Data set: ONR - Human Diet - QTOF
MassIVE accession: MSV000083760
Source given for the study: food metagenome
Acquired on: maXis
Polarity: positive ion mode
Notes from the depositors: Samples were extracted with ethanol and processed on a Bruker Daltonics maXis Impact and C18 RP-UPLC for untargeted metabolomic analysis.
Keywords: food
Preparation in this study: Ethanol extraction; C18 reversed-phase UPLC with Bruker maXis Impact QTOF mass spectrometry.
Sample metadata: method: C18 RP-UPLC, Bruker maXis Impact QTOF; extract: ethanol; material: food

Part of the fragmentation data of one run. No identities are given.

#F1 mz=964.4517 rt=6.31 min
220.037 29
221.042 7
337.275 100
338.279 24
339.279 6
448.121 5
556.304 24
557.303 10
586.311 5
964.451 8

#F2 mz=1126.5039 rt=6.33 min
152.071 11
337.274 40
338.278 8
478.292 11
538.297 10
556.304 100
557.309 27
586.311 23
604.325 11
1126.505 12

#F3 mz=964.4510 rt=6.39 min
152.070 13
337.274 53
338.279 11
538.291 17
556.303 100
557.307 30
586.312 22
587.318 8
604.323 15
964.449 12

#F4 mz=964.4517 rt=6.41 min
152.070 18
220.036 8
337.274 50
338.277 16
538.292 18
556.302 100
557.307 31
586.313 22
587.320 9
964.452 11

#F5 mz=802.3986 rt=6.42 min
220.037 26
263.237 3
337.273 100
338.277 22
339.288 3
430.112 3
466.130 2
556.301 11
619.474 3
622.032 2

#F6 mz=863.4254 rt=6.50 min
599.500 3
600.513 3
603.535 2
604.537 2
863.422 100

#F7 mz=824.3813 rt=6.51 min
290.038 13
390.137 100
408.147 30
457.234 40
470.103 13
488.114 11
500.272 29
542.286 12
626.311 29
824.378 95

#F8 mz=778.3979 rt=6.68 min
184.073 100
220.039 9
313.274 71
314.278 13
514.292 15
532.303 52
533.305 11
562.307 8
580.320 5
778.400 6

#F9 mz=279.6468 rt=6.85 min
86.097 18
104.107 53
112.991 35
125.000 27
136.931 30
154.942 18
162.947 35
180.957 26
184.073 100
198.968 20

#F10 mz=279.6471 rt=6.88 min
86.097 18
104.107 54
112.991 32
125.000 30
136.930 27
154.942 18
162.947 38
180.958 19
184.073 100
198.968 15

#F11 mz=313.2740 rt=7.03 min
104.108 43
112.991 40
131.001 29
136.932 19
162.947 35
180.959 20
184.073 100
192.958 22
198.968 16
210.969 20

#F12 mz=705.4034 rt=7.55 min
184.073 14
226.950 2
321.211 2
543.353 11
544.351 2
561.484 6
644.007 3
705.404 100

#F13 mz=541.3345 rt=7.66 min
104.107 5
146.984 3
184.074 3
264.270 1
341.205 1
341.304 4
487.281 23
506.363 1
524.372 1
541.334 100

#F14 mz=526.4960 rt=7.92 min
104.109 6
184.074 39
184.170 73
185.074 6
185.172 22
200.164 14
283.263 5
508.485 8
523.606 6
526.495 100

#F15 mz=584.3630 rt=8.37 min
181.082 5
283.264 15
475.991 5
558.017 27
581.366 7
584.366 100

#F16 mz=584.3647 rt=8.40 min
283.265 10
334.154 6
502.328 6
519.263 5
558.019 16
584.363 100

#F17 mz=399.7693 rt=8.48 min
86.097 6
115.959 10
163.016 12
295.193 6
311.294 100
312.299 12
321.211 16
331.216 6
339.222 23
357.232 12

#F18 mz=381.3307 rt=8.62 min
111.037 19
127.032 12
129.048 18
131.026 5
145.043 24
347.290 7
363.317 21
364.325 7
365.298 12
381.329 100

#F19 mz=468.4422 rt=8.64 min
81.069 9
102.092 8
128.106 6
184.072 9
311.293 70
312.301 22
328.318 14
368.352 100
369.356 28
468.439 52

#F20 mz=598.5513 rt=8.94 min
109.103 2
140.068 3
149.126 2
200.165 65
201.168 7
263.238 4
311.297 4
382.367 8
581.537 2
598.551 100

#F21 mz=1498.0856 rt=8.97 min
184.074 100
185.076 6
782.569 90
783.573 41
784.574 12
804.551 5

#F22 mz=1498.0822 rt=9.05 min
184.074 100
185.077 4
756.550 3
778.529 3
782.569 84
783.572 42
784.576 10
785.581 2
804.551 4
805.549 3

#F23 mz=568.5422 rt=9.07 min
113.096 2
170.154 85
171.158 12
382.368 6
383.374 3
399.395 2
456.450 2
551.524 4
566.621 3
568.541 100

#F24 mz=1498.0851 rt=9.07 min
184.073 100
185.076 6
756.554 3
778.533 5
782.569 92
783.573 43
784.574 10
785.582 2
804.555 6
805.561 2

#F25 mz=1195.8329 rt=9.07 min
146.982 16
184.074 7
599.505 6
621.484 18
622.491 6
745.480 29
746.482 9
804.550 100
805.555 44
806.561 13

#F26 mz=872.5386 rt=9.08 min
146.982 34
184.073 10
599.507 10
621.481 41
622.487 15
745.480 44
746.478 18
804.549 100
805.553 52
806.551 14

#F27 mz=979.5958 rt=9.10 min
184.073 4
502.343 3
575.505 3
621.487 3
745.483 5
778.543 3
782.567 3
804.551 16
805.548 7
979.597 100

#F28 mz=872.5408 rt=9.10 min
146.982 30
184.075 17
599.502 9
621.486 38
622.485 12
745.475 38
746.485 16
804.550 100
805.555 42
806.551 15

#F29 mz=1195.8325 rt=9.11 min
146.981 16
184.074 9
621.487 20
622.486 9
745.480 29
746.483 11
782.568 7
804.551 100
805.555 48
806.559 17

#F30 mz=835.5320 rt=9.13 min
146.982 8
184.073 80
239.237 12
313.275 10
573.488 86
574.492 40
575.503 100
576.509 42
649.519 9
832.575 11

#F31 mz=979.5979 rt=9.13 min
146.981 8
184.074 11
621.480 14
745.480 17
746.473 7
778.539 14
782.566 13
804.556 62
805.543 24
979.597 100

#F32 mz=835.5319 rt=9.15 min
146.982 7
184.074 89
239.238 8
313.274 8
573.488 71
574.492 23
575.504 100
576.506 37
649.514 8
832.577 8

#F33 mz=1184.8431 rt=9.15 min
146.982 19
184.074 66
621.486 19
745.477 30
746.484 15
778.537 20
782.569 35
804.551 100
805.554 50
806.559 14

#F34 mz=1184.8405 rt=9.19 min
146.982 17
184.074 100
621.486 16
622.488 14
745.476 24
778.534 11
782.566 39
783.569 23
804.551 75
805.554 41

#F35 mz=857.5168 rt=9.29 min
184.073 41
283.019 100
284.022 5
575.502 12
576.508 6
597.485 8
599.503 28
600.506 10
855.490 6
857.515 20

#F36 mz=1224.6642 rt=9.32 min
184.074 16
220.038 13
597.488 100
598.493 45
599.495 12
745.477 13
782.566 9
804.552 41
805.556 28
816.515 20

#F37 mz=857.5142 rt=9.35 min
184.073 34
283.019 100
284.025 7
575.501 17
576.509 5
597.489 9
599.504 18
600.503 7
855.496 6
857.515 20

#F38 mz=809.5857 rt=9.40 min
146.982 97
184.074 100
622.490 40
623.492 42
625.516 29
747.483 33
749.511 30
805.556 21
806.557 58
809.586 22

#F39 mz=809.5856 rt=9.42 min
146.982 91
184.073 100
622.488 31
623.492 38
625.515 34
747.484 28
749.510 30
805.556 21
806.558 53
809.586 22

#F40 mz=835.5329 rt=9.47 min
146.981 4
184.074 59
239.239 7
263.237 5
313.275 4
573.486 13
574.490 5
575.503 100
576.506 46
577.511 9

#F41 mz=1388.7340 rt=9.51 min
220.038 17
599.504 100
600.506 37
601.509 7
818.532 24
819.538 13
820.540 6
848.542 11
1064.625 6
1388.733 6

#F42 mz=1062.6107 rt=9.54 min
220.037 18
250.048 4
466.132 4
597.487 100
598.492 38
599.496 9
804.549 12
805.557 5
816.516 13
817.521 8

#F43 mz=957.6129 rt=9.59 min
137.133 7
163.149 6
243.212 23
244.213 6
261.221 100
262.225 21
335.257 17
353.268 59
354.272 19
615.496 12

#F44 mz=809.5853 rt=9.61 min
146.982 100
184.073 66
603.535 22
622.489 21
623.491 22
625.516 54
749.509 51
750.513 20
806.557 33
809.585 34

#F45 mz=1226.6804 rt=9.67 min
220.037 16
250.048 4
599.503 100
600.508 39
601.509 7
628.187 4
818.534 18
819.532 8
848.542 6
1226.679 7

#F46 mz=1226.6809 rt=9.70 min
152.070 6
220.037 19
250.046 5
599.503 100
600.509 47
601.510 9
628.187 6
818.534 24
819.535 10
1226.680 6

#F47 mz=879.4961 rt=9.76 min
184.072 13
283.019 28
286.990 100
287.996 8
305.001 13
305.980 18
575.505 8
808.584 14
809.588 14
879.496 95

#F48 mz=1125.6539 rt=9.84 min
337.274 1
338.277 1
804.546 1
845.407 3
846.413 1
1125.654 100

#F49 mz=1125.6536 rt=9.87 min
782.577 4
804.548 8
805.550 6
808.584 5
845.419 6
1125.654 100

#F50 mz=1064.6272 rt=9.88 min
220.037 14
263.237 4
448.122 3
466.131 5
599.503 100
600.507 40
601.510 9
818.533 15
819.537 7
1064.630 5

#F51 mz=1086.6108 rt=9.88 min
206.018 9
290.040 26
390.138 29
452.094 9
470.102 18
488.115 100
489.114 13
621.487 9
762.503 14
1086.608 69

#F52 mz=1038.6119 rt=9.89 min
220.036 14
466.134 5
573.488 100
574.491 46
575.500 9
792.519 12
793.533 5
794.533 4
822.532 3
1038.613 6

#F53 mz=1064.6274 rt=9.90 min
220.037 14
250.048 4
466.131 5
599.503 100
600.506 42
601.511 9
818.532 14
819.538 7
848.542 3
1064.627 4

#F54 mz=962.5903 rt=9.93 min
681.346 7
682.348 3
683.365 8
684.366 3
799.531 3
800.535 1
962.588 100

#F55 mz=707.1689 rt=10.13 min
184.074 15
293.213 5
355.071 7
356.069 5
357.066 10
431.097 4
563.506 9
606.476 5
705.528 6
707.167 100

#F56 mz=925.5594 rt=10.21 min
206.019 17
290.041 39
308.051 15
326.061 100
327.064 9
599.504 9
621.487 12
719.464 12
888.535 7
925.562 23

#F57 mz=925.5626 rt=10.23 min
164.009 7
206.019 15
290.039 34
308.051 17
326.062 100
327.066 8
599.503 9
621.481 11
719.466 12
925.559 20

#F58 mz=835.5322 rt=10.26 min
95.086 2
184.073 100
185.076 5
239.237 2
575.504 47
576.508 20
577.507 4

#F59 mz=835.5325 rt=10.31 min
95.085 4
109.101 3
184.073 67
185.077 4
239.237 5
263.237 5
313.274 5
575.504 100
576.507 44
577.511 8

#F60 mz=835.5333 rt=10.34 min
109.102 3
123.117 3
184.073 60
185.078 3
239.237 7
263.238 5
313.274 3
575.503 100
576.506 40
577.512 8
